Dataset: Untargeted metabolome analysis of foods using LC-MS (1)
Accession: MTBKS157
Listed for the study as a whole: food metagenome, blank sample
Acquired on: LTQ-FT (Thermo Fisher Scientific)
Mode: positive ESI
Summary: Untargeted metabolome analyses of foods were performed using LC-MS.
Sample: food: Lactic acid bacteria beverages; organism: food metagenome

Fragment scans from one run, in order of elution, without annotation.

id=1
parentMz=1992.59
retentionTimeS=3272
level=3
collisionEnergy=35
1845.9585/32.7  1862.7173/20.1
1864.8684/8.2  1874.0791/37.1
1898.3601/47.5  1902.3540/26.1
1907.4426/26.7  1913.5415/12.2
1923.6208/66.5  1926.4709/9.7
1927.9177/13.0  1932.2761/24.6
1936.5857/10.4  1943.1885/13.0
1950.4536/13.9  1952.4412/29.6
1955.5071/37.4  1959.7517/17.6
1961.1970/35.3  1967.0757/37.0
1967.7185/22.3  1978.8115/56.7
1980.6951/100.0  1982.5620/22.9
1983.9353/87.3  1985.4199/10.1
1989.5520/26.2  1990.3525/32.3

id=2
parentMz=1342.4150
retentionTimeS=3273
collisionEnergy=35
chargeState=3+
1484.4913/21.3  1848.4338/12.0
1852.6497/14.0  1893.2064/35.8
1898.2008/12.4  1911.0784/19.1
1919.7312/13.4  1926.2362/26.9
1931.0441/18.8  1933.0920/34.4
1938.6676/14.5  1953.1218/38.4
1955.8973/13.6  1961.7550/19.9
1968.7101/42.0  1970.5026/47.2
1974.8629/17.9  1975.9783/100.0
1977.3192/9.2  1978.9423/28.4
1986.3436/34.1  1988.5198/9.5
1990.7538/9.2  1992.2499/35.4
1993.6532/33.4  1994.7740/73.7
1997.3673/13.9  1998.7078/25.8

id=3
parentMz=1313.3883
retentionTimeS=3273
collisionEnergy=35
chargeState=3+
1334.7791/8.0  1796.8503/8.3
1902.5764/7.8  1907.1267/8.8
1915.0232/10.6  1921.4930/23.0
1934.9807/11.4  1937.3820/9.1
1941.1604/42.1  1945.9811/35.3
1952.4091/12.3  1955.1619/10.4
1957.1437/30.0  1964.2357/15.5
1967.0717/18.4  1973.9476/27.7
1975.6057/48.8  1983.5016/11.6
1984.2706/16.0  1985.3273/100.0
1987.4285/13.2  1990.2101/52.6
1991.3109/12.9  1993.5255/9.7
1994.7488/31.5  1995.7992/24.4
1997.0945/17.8  1997.8767/7.9

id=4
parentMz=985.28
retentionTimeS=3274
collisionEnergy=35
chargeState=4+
902.7496/5.3  1819.8175/6.4
1835.1555/4.7  1857.1825/8.9
1864.5914/6.9  1866.6970/5.0
1879.5675/16.0  1908.0001/6.9
1927.1815/7.3  1931.4777/11.0
1943.6454/72.1  1947.6687/8.7
1955.9218/20.0  1960.5507/5.7
1961.3051/4.3  1965.2551/5.7
1969.6918/20.2  1976.6915/7.2
1979.6019/5.1  1982.3832/4.1
1986.0482/9.9  1986.8427/100.0
1989.1552/25.7  1990.0740/8.4
1990.8580/26.2  1993.0702/5.6
1994.6414/6.7  1995.3898/7.1

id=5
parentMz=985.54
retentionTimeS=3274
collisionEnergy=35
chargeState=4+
823.6442/2.9  897.0140/3.2
924.9734/9.4  947.7998/9.7
956.5071/3.1  960.5331/6.1
1032.8036/3.3  1034.0087/5.6
1057.5918/2.9  1854.5447/5.0
1920.6824/3.5  1939.1560/100.0
1942.4022/3.9  1944.4847/22.8
1946.6752/4.6  1953.4823/2.8
1961.4012/13.5  1962.7346/5.5
1967.5535/3.8  1969.9860/3.0
1981.3108/21.0  1983.5153/5.0
1988.9325/2.8  1989.7528/2.7
1990.7706/2.7  1992.1526/3.5
1995.8165/3.9  1997.0638/2.8

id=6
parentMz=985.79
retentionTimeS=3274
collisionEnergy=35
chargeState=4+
475.3121/3.7  740.4380/3.7
925.2765/5.5  943.1744/4.5
947.7177/7.1  961.0391/5.8
1869.5914/7.4  1886.1483/4.6
1898.6981/4.5  1922.1886/36.8
1934.3204/4.3  1936.2914/5.0
1939.3524/4.2  1941.6136/24.6
1942.2946/30.4  1945.7640/7.3
1953.3712/3.4  1958.9680/100.0
1961.5297/11.3  1963.9117/4.0
1968.5631/6.2  1973.9078/6.7
1982.0651/3.7  1984.8733/24.5
1991.8907/69.6  1995.3212/59.6
1996.7634/34.6  1997.4100/8.6

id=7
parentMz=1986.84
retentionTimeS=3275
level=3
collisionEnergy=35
1769.0701/4.8  1846.8118/3.7
1847.6577/5.7  1855.6614/9.1
1886.0876/3.8  1898.1331/4.7
1913.7532/5.0  1921.4338/5.7
1922.2036/11.2  1927.9402/67.9
1928.7925/4.4  1933.5420/17.8
1940.0137/10.6  1945.2712/9.1
1948.1235/20.8  1949.2380/23.2
1950.3489/22.6  1951.5474/21.5
1954.5735/13.8  1958.6826/18.2
1961.2039/100.0  1965.9019/34.8
1970.5898/15.6  1976.3494/7.8
1978.4028/11.0  1979.2153/4.9
1981.6465/6.3  1982.5972/13.4

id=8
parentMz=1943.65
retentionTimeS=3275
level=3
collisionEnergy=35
1773.5684/7.7  1778.3218/16.7
1796.3752/18.7  1804.2368/9.5
1814.9231/10.4  1835.2515/12.1
1855.4539/12.4  1862.9521/10.0
1870.2998/10.0  1872.8508/7.8
1881.4382/7.7  1884.0464/36.2
1892.7805/9.2  1896.0046/14.4
1899.1323/20.5  1901.0667/7.4
1902.3796/17.7  1905.1865/22.7
1907.0830/27.1  1910.0789/14.3
1913.4026/21.1  1916.6243/16.8
1917.4236/32.5  1924.9167/100.0
1925.8809/13.4  1934.2744/8.6
1937.4536/13.4  1941.8320/42.2

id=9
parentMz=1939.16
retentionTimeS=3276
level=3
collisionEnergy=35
1644.4675/34.6  1708.5005/13.7
1795.2402/9.7  1796.6028/7.8
1797.5811/10.9  1835.3118/7.6
1839.9663/10.6  1841.0886/11.6
1847.3647/10.9  1855.9824/10.5
1860.9814/79.5  1865.3372/7.8
1867.0625/28.0  1879.9021/100.0
1882.7307/31.1  1895.9094/9.5
1899.2600/21.5  1900.6516/7.9
1905.5620/7.5  1907.6038/51.8
1909.5466/7.9  1914.3164/68.8
1915.8745/16.5  1921.1204/29.4
1922.0481/89.0  1923.0459/8.5
1930.2761/42.7  1933.7175/8.0

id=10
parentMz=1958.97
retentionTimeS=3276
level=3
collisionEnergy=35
1768.0085/10.3  1787.0347/5.7
1801.0396/4.4  1821.8384/4.7
1823.9360/6.4  1836.5383/3.2
1842.2539/4.1  1848.9297/5.7
1854.9656/13.7  1873.6848/8.4
1888.3721/14.8  1891.3350/3.9
1892.6355/4.5  1902.5579/4.5
1906.1707/7.1  1907.3687/4.0
1912.3271/18.9  1913.6150/12.4
1919.9961/100.0  1922.0178/3.5
1925.1252/3.4  1926.4893/44.3
1935.5613/6.1  1936.6245/10.4
1938.7185/7.0  1941.1675/5.9
1947.5740/6.1  1950.3962/7.3

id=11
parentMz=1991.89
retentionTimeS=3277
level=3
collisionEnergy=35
1765.3096/14.2  1832.4429/13.1
1847.2219/14.0  1863.7476/48.3
1865.5403/11.9  1871.5288/6.7
1878.5791/19.4  1882.6382/7.2
1893.1506/7.6  1894.3650/7.6
1908.7729/20.1  1910.1208/16.4
1912.6545/13.0  1925.6658/100.0
1935.8313/14.7  1940.3191/9.4
1945.4683/7.0  1947.0110/7.0
1953.5078/5.1  1956.4417/5.7
1962.3176/16.7  1964.2261/6.0
1971.1060/5.0  1972.5935/5.8
1974.0994/48.3  1979.5535/63.5
1983.4690/21.2  1988.3069/11.1

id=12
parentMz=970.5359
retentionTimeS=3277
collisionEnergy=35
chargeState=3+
576.5535/10.4  730.9509/12.0
742.3561/10.9  795.6037/12.3
859.6959/10.3  880.0342/8.1
931.5598/69.5  940.9907/30.3
997.7252/10.8  1029.5060/20.0
1084.5959/12.3  1192.4802/14.5
1235.3738/37.2  1340.1145/43.6
1340.7924/10.9  1449.8510/9.8
1892.7196/10.2  1930.5198/8.7
1939.2579/8.4  1942.6746/9.1
1952.0315/42.0  1969.3998/8.0
1977.9208/50.8  1981.0212/11.2
1984.8206/15.9  1986.2150/15.4
1996.0433/100.0  1999.5377/13.4

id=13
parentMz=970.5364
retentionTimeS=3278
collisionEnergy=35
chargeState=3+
576.8442/10.9  931.6544/51.3
1006.9714/13.8  1054.7524/11.1
1094.6375/11.2  1235.7350/19.2
1340.7570/28.7  1870.3451/18.8
1886.4584/11.8  1894.8712/14.2
1919.5844/59.7  1920.4386/29.7
1937.8309/11.7  1945.2023/13.3
1946.8009/23.6  1960.5570/77.9
1966.4579/100.0  1968.2239/16.6
1972.5839/66.6  1973.8829/38.0
1979.5403/29.8  1981.9501/11.7
1984.2220/14.9  1985.5748/52.2
1991.5067/11.3  1994.4915/22.9
1995.4285/25.1  1999.6381/46.1

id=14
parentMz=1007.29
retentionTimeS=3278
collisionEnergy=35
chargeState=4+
969.6772/14.8  1820.3170/10.9
1845.0739/13.9  1888.9895/11.4
1900.7802/9.5  1914.3397/18.9
1932.9635/11.2  1946.9716/32.6
1952.9791/28.6  1955.4330/31.7
1956.1073/29.6  1957.1790/16.9
1957.8990/9.8  1959.5348/14.3
1964.8612/68.7  1965.9059/13.3
1971.7996/14.1  1977.4445/10.7
1979.2111/84.4  1980.5924/19.2
1982.5387/9.0  1983.6053/63.9
1985.1764/21.3  1987.4182/74.5
1993.9196/23.3  1994.8182/41.0
1995.9812/45.3  1996.7028/100.0

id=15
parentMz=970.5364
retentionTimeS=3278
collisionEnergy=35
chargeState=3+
823.0793/6.9  859.4185/8.2
941.0641/14.5  1102.0193/8.0
1235.1921/8.0  1340.2424/8.3
1764.0380/7.2  1884.8622/34.9
1896.1171/16.3  1911.5691/9.1
1921.5441/7.2  1936.9335/74.9
1939.5314/68.7  1951.5914/13.7
1956.4465/8.3  1965.7029/37.3
1967.3734/12.4  1968.5144/23.4
1973.3499/9.9  1974.9573/11.2
1976.1656/11.5  1977.1106/100.0
1978.0804/53.3  1983.4996/18.4
1985.3157/8.2  1986.1130/12.8
1991.9252/24.3  1993.2566/13.7

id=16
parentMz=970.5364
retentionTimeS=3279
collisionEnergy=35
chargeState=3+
576.5413/4.9  859.8325/10.5
880.1431/5.7  894.2462/14.1
932.0166/47.0  941.2088/15.3
941.8914/8.1  1029.4679/10.8
1084.9182/11.5  1151.8560/7.6
1235.5146/19.0  1340.5859/27.4
1341.3080/10.8  1449.5942/5.6
1894.7416/6.8  1928.8436/8.5
1935.4325/11.7  1971.2460/4.8
1975.4133/6.1  1977.0153/13.8
1979.1237/5.2  1987.2552/100.0
1988.1951/7.7  1989.6193/22.8
1991.4974/14.1  1993.1927/9.1
1996.0798/22.4  1998.5739/71.8

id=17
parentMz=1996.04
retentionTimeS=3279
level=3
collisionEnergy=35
1870.6453/8.4  1873.4153/6.7
1897.0593/6.2  1902.4778/6.1
1904.1526/6.8  1906.2083/35.4
1911.1375/19.2  1914.2026/15.9
1915.6375/50.1  1920.9038/22.7
1937.3713/13.8  1947.4070/100.0
1949.4431/10.2  1954.6846/11.9
1955.6370/7.4  1962.8137/7.4
1964.0928/9.9  1964.8748/15.2
1966.7488/74.6  1968.6614/11.1
1969.8044/8.9  1971.6941/96.9
1981.0574/73.3  1988.5051/6.2
1989.6147/6.8  1990.7146/30.6
1991.5999/35.8  1992.5247/21.5

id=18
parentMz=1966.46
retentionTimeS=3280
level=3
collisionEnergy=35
963.4642/10.9  1819.3330/11.9
1849.6702/8.5  1855.9888/13.6
1858.4180/9.6  1868.2996/29.1
1870.5754/10.9  1885.9534/17.2
1888.1479/13.3  1890.5466/15.0
1893.0830/33.6  1895.1152/7.1
1916.6484/32.3  1917.4651/21.7
1920.7971/10.3  1922.4087/11.2
1927.7642/100.0  1932.0269/13.4
1932.9348/25.8  1941.8818/23.9
1944.0471/15.9  1944.8933/9.9
1946.0881/8.1  1948.5547/15.0
1957.4404/29.6  1959.2629/28.1
1960.7527/34.7  1964.0693/10.9

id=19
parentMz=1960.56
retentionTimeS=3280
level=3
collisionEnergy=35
1741.0393/17.3  1790.3240/5.5
1834.9138/5.4  1864.0444/5.1
1891.5911/5.9  1892.8450/13.5
1896.2336/12.8  1897.8447/4.5
1903.5083/5.2  1906.1794/3.7
1907.8523/12.4  1910.2502/21.8
1920.5676/4.2  1925.5413/13.2
1927.0413/14.4  1928.0002/27.1
1931.5554/8.6  1933.6296/5.9
1934.9592/7.3  1935.8323/4.3
1940.3645/3.7  1942.4045/6.8
1944.8098/64.2  1949.8320/13.7
1952.4211/7.3  1953.0498/40.8
1955.2307/100.0  1958.5032/18.8

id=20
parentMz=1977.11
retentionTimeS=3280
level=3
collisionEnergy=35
1744.2659/6.1  1822.2661/13.4
1833.2866/8.0  1836.3704/6.7
1855.0701/12.7  1868.6504/5.2
1880.3589/5.5  1901.0264/10.4
1908.8853/7.7  1914.2019/6.2
1915.9897/4.6  1919.8804/6.0
1926.1099/55.1  1926.8020/14.8
1929.6396/57.2  1931.9175/13.6
1935.3201/5.7  1945.9814/5.9
1948.7532/13.4  1952.9724/5.6
1953.8848/100.0  1959.3452/24.7
1960.9924/6.3  1963.1926/14.4
1964.1340/5.4  1967.2410/31.8
1968.9260/47.1  1975.3149/29.5

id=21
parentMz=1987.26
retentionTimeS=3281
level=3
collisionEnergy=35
857.1836/2.9  1841.8569/5.0
1848.3076/5.2  1869.5725/7.4
1892.1143/2.3  1909.3718/3.0
1915.4463/3.9  1925.0635/2.3
1932.8931/3.0  1937.3777/4.4
1938.1785/40.1  1941.7710/3.4
1947.3630/4.8  1947.9646/16.2
1954.1804/39.0  1959.5415/9.9
1960.5935/6.0  1962.7046/9.5
1964.9314/4.2  1967.7490/4.9
1969.1619/8.4  1971.8364/9.0
1973.2991/6.7  1974.5740/5.1
1976.6763/16.5  1979.3486/100.0
1980.5168/23.2  1981.1479/4.9

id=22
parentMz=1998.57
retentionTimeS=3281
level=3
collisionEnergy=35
1835.3369/15.5  1868.9099/12.0
1887.6982/15.0  1902.9021/11.6
1905.7239/100.0  1917.3123/7.9
1921.9209/7.2  1926.0745/7.3
1938.6594/95.2  1939.6936/38.5
1941.6558/9.6  1949.6921/10.4
1951.5750/15.6  1952.5947/7.5
1955.2307/13.4  1956.5710/13.0
1961.9666/8.0  1965.7588/39.9
1967.5544/9.7  1970.7639/8.3
1975.9170/13.6  1984.9001/29.0
1986.4355/14.6  1988.6667/10.7
1990.5293/16.2  1991.7678/26.5
1993.1013/57.8  1994.8342/9.8

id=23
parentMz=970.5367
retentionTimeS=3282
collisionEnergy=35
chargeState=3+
859.6768/25.7  931.5043/67.0
941.1976/28.3  1029.3387/30.2
1084.6758/14.4  1192.2507/18.5
1235.0751/17.7  1235.7216/18.3
1340.2048/67.7  1645.8395/13.3
1785.1010/13.6  1828.1244/32.4
1904.2799/14.1  1926.7789/72.2
1932.6442/13.9  1940.0736/16.0
1942.2728/26.9  1944.1545/41.8
1954.9366/13.5  1960.7872/19.6
1965.0490/22.6  1967.5148/32.2
1971.4789/46.6  1974.8781/19.3
1978.5597/60.2  1993.2574/100.0
1997.0573/19.2  1999.5043/36.9

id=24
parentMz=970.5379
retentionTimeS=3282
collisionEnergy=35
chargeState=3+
576.4846/9.1  795.5107/11.8
859.6045/21.7  879.8915/14.6
898.6796/13.5  921.7110/10.3
931.5651/100.0  941.2311/43.5
997.8286/14.7  1029.6210/34.7
1084.7224/30.5  1094.7925/14.5
1151.7227/14.0  1192.4371/22.1
1235.2253/29.0  1320.5190/11.2
1340.5447/98.9  1341.3408/14.4
1397.2167/10.1  1861.0906/22.3
1921.2430/13.5  1961.9203/44.6
1978.8453/23.5  1985.7991/31.0
1989.5280/26.0  1994.0271/17.0
1996.8148/14.8  1998.6169/11.9

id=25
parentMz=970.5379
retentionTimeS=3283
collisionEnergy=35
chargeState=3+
921.4979/5.8  931.6469/9.9
941.1213/17.9  1029.4866/9.0
1151.8567/5.2  1340.1906/13.1
1902.6364/6.0  1909.3171/28.6
1926.0297/4.9  1928.1388/4.7
1935.8616/9.6  1948.6204/55.3
1956.6345/4.6  1959.2599/9.8
1966.0607/8.6  1967.0958/5.2
1973.9279/7.5  1978.4641/13.4
1980.2723/43.8  1983.0304/14.2
1984.4988/14.9  1986.2113/35.5
1987.0526/88.8  1989.4973/14.5
1991.8649/16.6  1993.2512/8.5
1995.6161/6.2  1998.1403/100.0

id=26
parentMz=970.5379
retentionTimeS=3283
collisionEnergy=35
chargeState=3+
633.0428/14.5  731.3792/20.2
859.8817/20.3  880.2136/18.5
908.8216/14.1  922.7234/13.4
932.0101/100.0  941.0291/22.3
941.6777/41.1  997.8682/19.1
1029.6263/21.0  1084.9958/18.6
1235.4885/53.4  1236.2396/14.4
1340.6687/57.5  1341.3402/16.6
1449.5880/18.1  1927.5935/19.0
1958.3422/27.2  1966.0637/22.2
1971.1858/40.5  1972.4498/20.7
1974.7843/15.4  1978.0139/17.4
1987.1998/42.6  1989.9249/12.0
1993.2762/16.6  1997.9786/55.7

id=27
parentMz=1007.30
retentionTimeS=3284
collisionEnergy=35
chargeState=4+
989.9104/8.2  1145.8894/10.7
1225.4556/11.1  1850.7145/20.6
1882.5759/5.9  1885.9242/14.2
1887.8890/7.0  1892.3405/7.1
1896.6368/22.2  1912.6384/21.1
1922.8342/40.8  1943.4266/14.5
1952.2341/11.8  1954.6355/8.5
1956.7799/6.7  1958.8914/31.3
1959.6432/12.6  1965.5242/52.7
1966.6047/24.9  1976.3234/41.7
1977.8035/15.1  1987.8336/8.0
1991.4830/8.3  1992.8796/61.1
1994.6119/100.0  1995.4672/12.2
1997.7904/27.8  1998.6799/19.1

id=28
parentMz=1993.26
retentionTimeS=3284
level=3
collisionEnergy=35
1828.6418/10.3  1835.6565/10.4
1851.7458/14.9  1865.9709/28.9
1891.9651/12.8  1900.4924/23.2
1909.7593/25.7  1919.5813/63.0
1920.6628/53.4  1935.5886/13.0
1936.5715/49.6  1944.8965/31.0
1947.0652/9.4  1953.3079/21.9
1954.8831/85.4  1960.8589/22.1
1961.7556/17.7  1963.1663/14.4
1965.3613/79.0  1970.0461/100.0
1974.1355/10.3  1976.8718/10.6
1979.8269/9.9  1980.9749/10.4
1983.5771/9.5  1984.3853/15.8
1986.2927/15.1  1989.9065/44.3

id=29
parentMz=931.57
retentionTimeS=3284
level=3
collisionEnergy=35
329.4683/57.3  439.2424/19.5
601.9092/100.0  795.6290/22.2
801.7954/73.7  900.3573/38.8

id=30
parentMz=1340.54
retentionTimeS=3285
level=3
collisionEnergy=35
389.0428/24.4  451.0135/11.8
468.0279/19.7  484.6957/12.1
639.3263/35.6  731.6627/17.4
824.6862/5.3  982.9011/100.0
1013.4592/13.8  1020.9203/30.7
1037.6875/18.6  1124.5052/17.7
1186.5632/13.2  1194.7836/26.1
1231.0181/12.4  1274.7686/26.0
1275.7373/13.2  1281.0094/29.8
1318.6117/58.6  1319.7123/24.4
